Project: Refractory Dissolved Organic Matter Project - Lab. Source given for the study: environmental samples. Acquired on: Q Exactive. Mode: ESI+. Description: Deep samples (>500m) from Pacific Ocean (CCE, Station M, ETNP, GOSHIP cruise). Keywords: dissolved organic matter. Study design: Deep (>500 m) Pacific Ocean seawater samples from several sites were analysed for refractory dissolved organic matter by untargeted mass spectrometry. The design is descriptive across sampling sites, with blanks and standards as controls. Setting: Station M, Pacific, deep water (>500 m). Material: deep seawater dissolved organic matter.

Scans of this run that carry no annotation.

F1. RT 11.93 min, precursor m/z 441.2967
441.302 [100]
436.202 [1]
315.156 [17]
315.122 [1]
236.050 [1]
221.999 [1]
213.106 [1]
203.901 [1]
195.786 [1]
189.014 [2]
171.005 [3]
162.071 [1]
145.041 [1]
142.937 [1]
139.935 [1]
114.947 [1]
73.105 [1]
60.008 [1]

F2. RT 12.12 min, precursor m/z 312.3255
312.327 [100]
245.027 [1]
118.952 [1]
116.091 [1]
88.076 [1]
84.935 [1]
76.871 [1]
52.038 [1]

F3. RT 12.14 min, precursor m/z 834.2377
373.079 [17]
361.026 [29]
360.028 [22]
359.027 [46]
357.067 [53]
356.069 [46]
355.069 [82]
301.059 [42]
300.062 [40]
299.061 [100]
285.008 [19]
241.092 [23]
240.095 [21]
239.094 [90]
225.042 [28]
167.055 [56]
149.044 [16]
91.057 [25]

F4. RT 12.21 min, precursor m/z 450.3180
450.317 [98]
404.313 [8]
376.316 [3]
360.322 [100]
358.306 [21]

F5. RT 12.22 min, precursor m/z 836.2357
361.025 [53]
360.029 [24]
359.058 [28]
359.033 [28]
358.066 [37]
357.066 [100]
356.069 [53]
355.068 [52]
302.059 [28]
301.058 [90]
300.062 [54]
299.060 [84]
241.090 [56]
240.095 [46]
239.094 [84]
225.042 [26]
167.055 [70]
91.057 [36]

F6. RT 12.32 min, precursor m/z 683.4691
683.467 [84]
507.363 [100]
493.347 [17]
453.771 [4]
453.360 [12]
439.342 [6]
427.228 [23]
413.213 [40]
362.842 [4]
327.292 [8]
327.105 [4]
307.899 [4]
225.853 [4]
199.093 [14]
182.846 [4]
167.067 [9]
127.075 [6]
112.852 [4]

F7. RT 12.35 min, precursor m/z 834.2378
373.079 [16]
361.025 [25]
360.027 [18]
359.027 [41]
357.067 [51]
356.069 [39]
355.069 [78]
301.058 [38]
300.061 [33]
299.061 [100]
285.008 [17]
241.091 [20]
240.095 [24]
239.094 [84]
225.042 [25]
167.055 [54]
149.044 [14]
91.057 [26]

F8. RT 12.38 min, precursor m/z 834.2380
373.079 [15]
361.026 [27]
360.027 [21]
359.027 [42]
357.067 [56]
356.069 [43]
355.069 [82]
301.059 [40]
300.062 [39]
299.061 [100]
285.009 [19]
241.091 [20]
240.095 [23]
239.094 [85]
225.042 [28]
167.055 [53]
149.044 [18]
91.057 [28]

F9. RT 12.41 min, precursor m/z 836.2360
375.077 [25]
361.024 [66]
360.028 [31]
359.067 [28]
359.033 [27]
358.066 [38]
357.067 [100]
356.069 [48]
355.068 [57]
301.058 [97]
300.061 [56]
299.060 [89]
241.091 [64]
240.095 [45]
239.094 [92]
225.042 [32]
167.055 [72]
91.057 [42]

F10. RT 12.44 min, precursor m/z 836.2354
361.025 [59]
360.027 [29]
359.066 [27]
359.028 [31]
358.068 [38]
357.066 [100]
356.069 [53]
355.069 [54]
301.058 [87]
300.061 [58]
299.060 [88]
241.091 [60]
240.095 [44]
239.094 [90]
225.042 [35]
169.051 [30]
167.055 [76]
91.057 [50]

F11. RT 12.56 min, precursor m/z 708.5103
607.389 [18]
551.326 [72]
495.264 [100]
439.202 [11]

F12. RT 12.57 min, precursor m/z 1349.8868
1315.095 [3]
727.468 [3]
687.440 [57]
686.437 [100]
685.435 [49]
630.715 [2]
597.778 [3]
514.880 [2]
495.237 [3]
484.677 [2]
424.157 [3]
297.760 [2]
255.138 [3]
251.113 [2]
176.075 [3]
137.969 [2]
133.005 [2]
113.089 [3]

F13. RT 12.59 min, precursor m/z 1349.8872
1327.690 [5]
1281.250 [8]
1064.949 [5]
1033.218 [5]
996.812 [5]
877.441 [5]
794.102 [5]
790.182 [6]
687.439 [52]
686.436 [100]
685.431 [56]
668.509 [5]
339.245 [5]
318.083 [5]
206.941 [5]
188.016 [5]
177.830 [5]
152.025 [5]

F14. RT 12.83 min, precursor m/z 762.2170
417.032 [16]
363.022 [21]
362.027 [28]
361.025 [61]
360.028 [25]
359.028 [30]
303.057 [18]
302.059 [19]
301.058 [100]
300.062 [53]
299.061 [72]
241.092 [25]
239.094 [40]
225.043 [18]
169.051 [18]
168.056 [16]
167.055 [63]
91.057 [34]

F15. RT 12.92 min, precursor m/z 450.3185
450.318 [99]
404.314 [9]
376.322 [2]
360.323 [100]
358.307 [20]

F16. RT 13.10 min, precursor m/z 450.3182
450.318 [100]
404.313 [8]
376.317 [3]
360.322 [97]
358.307 [19]

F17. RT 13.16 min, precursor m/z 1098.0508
804.912 [6]
775.748 [6]
711.429 [6]
589.002 [6]
561.522 [36]
560.519 [100]
559.516 [46]
500.096 [5]
498.145 [6]
494.589 [6]
491.423 [6]
464.873 [8]
464.081 [5]
428.305 [5]
273.778 [5]
166.114 [5]
163.900 [6]
60.036 [5]

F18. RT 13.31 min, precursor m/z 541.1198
541.118 [100]
435.533 [2]
355.365 [2]
337.140 [4]
324.794 [2]
311.295 [3]
270.775 [2]
256.264 [11]
180.132 [2]
176.963 [2]
142.053 [4]
138.041 [2]
79.054 [2]
63.037 [2]
58.997 [2]

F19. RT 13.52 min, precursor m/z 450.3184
450.318 [96]
404.313 [8]
376.317 [2]
360.322 [100]
358.307 [19]

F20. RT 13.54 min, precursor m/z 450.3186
450.318 [99]
404.312 [8]
376.319 [3]
360.323 [100]
358.307 [20]

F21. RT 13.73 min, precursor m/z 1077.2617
1077.260 [100]
916.791 [6]
532.759 [6]
437.374 [6]
330.836 [7]
326.041 [6]
261.092 [6]
179.804 [6]
164.201 [6]
142.136 [6]
119.862 [6]
100.133 [5]
77.990 [6]
69.883 [5]
54.940 [5]

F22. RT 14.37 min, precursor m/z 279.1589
279.159 [39]
276.146 [18]
261.145 [31]
255.917 [30]
255.881 [90]
239.022 [18]
233.114 [39]
219.100 [42]
216.169 [21]
209.947 [18]
199.912 [21]
191.106 [20]
149.023 [100]
133.936 [19]
127.958 [27]
95.000 [19]
93.941 [18]
84.081 [19]

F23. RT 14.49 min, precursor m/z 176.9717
176.972 [28]
171.947 [13]
169.976 [22]
167.022 [21]
159.176 [7]
159.079 [18]
153.936 [29]
149.095 [14]
149.059 [8]
149.022 [100]
149.011 [23]
146.961 [43]
143.926 [10]
131.084 [12]
128.950 [38]
109.150 [8]
72.089 [6]
51.045 [6]

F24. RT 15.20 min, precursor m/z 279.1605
279.161 [38]
261.147 [17]
261.112 [32]
260.972 [15]
255.234 [16]
226.856 [14]
219.101 [32]
216.152 [15]
215.142 [23]
177.090 [16]
164.205 [15]
153.907 [14]
151.024 [15]
149.023 [100]
128.026 [16]
104.125 [15]
101.851 [15]
57.991 [13]

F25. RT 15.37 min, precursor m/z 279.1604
279.163 [31]
261.111 [22]
233.118 [28]
229.786 [15]
201.092 [26]
191.105 [15]
173.095 [26]
167.034 [38]
149.023 [100]
126.090 [16]
121.099 [15]
114.843 [15]
98.993 [15]
54.005 [12]

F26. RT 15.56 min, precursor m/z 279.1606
261.110 [21]
255.879 [22]
233.116 [40]
230.869 [18]
219.101 [33]
219.060 [17]
215.105 [31]
212.247 [21]
192.107 [20]
155.875 [18]
149.022 [100]
124.957 [21]
